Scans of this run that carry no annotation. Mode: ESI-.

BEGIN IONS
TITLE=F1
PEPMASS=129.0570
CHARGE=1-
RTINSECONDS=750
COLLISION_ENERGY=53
70.0298 999
73.9241 516
85.0665 787
87.0459 595
91.9771 853
99.8958 648
113.0372 649
114.0211 805
END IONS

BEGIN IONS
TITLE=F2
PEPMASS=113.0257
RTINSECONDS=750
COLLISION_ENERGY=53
53.6146 106
68.9958 999
71.6897 118
75.8001 126
85.0303 284
END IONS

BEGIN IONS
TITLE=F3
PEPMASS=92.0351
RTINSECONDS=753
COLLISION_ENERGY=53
62.0920 67
62.1969 59
70.1404 63
79.1305 62
83.6521 61
89.5304 69
92.0351 999
END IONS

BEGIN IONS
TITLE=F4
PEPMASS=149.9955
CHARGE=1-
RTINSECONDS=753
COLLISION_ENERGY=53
70.9435 633
80.9055 681
123.9143 770
149.9960 999
END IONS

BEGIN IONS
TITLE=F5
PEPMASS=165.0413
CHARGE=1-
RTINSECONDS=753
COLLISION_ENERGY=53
56.0002 186
75.0091 999
96.9856 240
161.1514 252
165.0414 346
END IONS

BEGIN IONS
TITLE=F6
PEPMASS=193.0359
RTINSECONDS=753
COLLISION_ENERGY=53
57.9934 756
59.0135 668
91.9335 719
91.9756 999
98.0588 668
105.0520 656
110.1048 655
110.1132 684
113.0763 648
188.1810 691
END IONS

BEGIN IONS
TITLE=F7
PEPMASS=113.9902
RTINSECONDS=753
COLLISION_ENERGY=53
51.1734 944
51.2060 917
57.3180 958
75.8441 907
83.1255 941
105.4279 999
END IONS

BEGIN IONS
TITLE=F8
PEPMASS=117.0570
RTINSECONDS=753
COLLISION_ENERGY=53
64.5429 386
99.9268 999
117.0567 748
END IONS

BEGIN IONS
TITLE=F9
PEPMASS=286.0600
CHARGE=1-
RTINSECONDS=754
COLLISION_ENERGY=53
55.8927 158
79.9578 959
80.9655 247
124.0088 999
260.8487 234
286.0626 252
END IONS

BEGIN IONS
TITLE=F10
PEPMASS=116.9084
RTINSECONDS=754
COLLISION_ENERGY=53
62.0630 375
73.0300 553
99.9268 999
END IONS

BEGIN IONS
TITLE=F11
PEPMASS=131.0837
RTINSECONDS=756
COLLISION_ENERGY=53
66.0711 116
85.0300 120
85.0665 228
100.9086 123
112.9340 119
114.0207 134
124.1568 143
131.0837 999
END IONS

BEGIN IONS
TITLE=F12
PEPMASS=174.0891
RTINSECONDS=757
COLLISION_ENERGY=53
50.9299 30
53.9591 36
61.9883 708
131.0838 999
END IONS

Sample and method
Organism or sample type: Rattus norvegicus
Mass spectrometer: Thermo Q Exactive Orbitrap
Material: serum
Treatment: fluoxetine
Dose: 15 mg/kg/day
Time: 3 weeks treatment
Health: control (group housed)
This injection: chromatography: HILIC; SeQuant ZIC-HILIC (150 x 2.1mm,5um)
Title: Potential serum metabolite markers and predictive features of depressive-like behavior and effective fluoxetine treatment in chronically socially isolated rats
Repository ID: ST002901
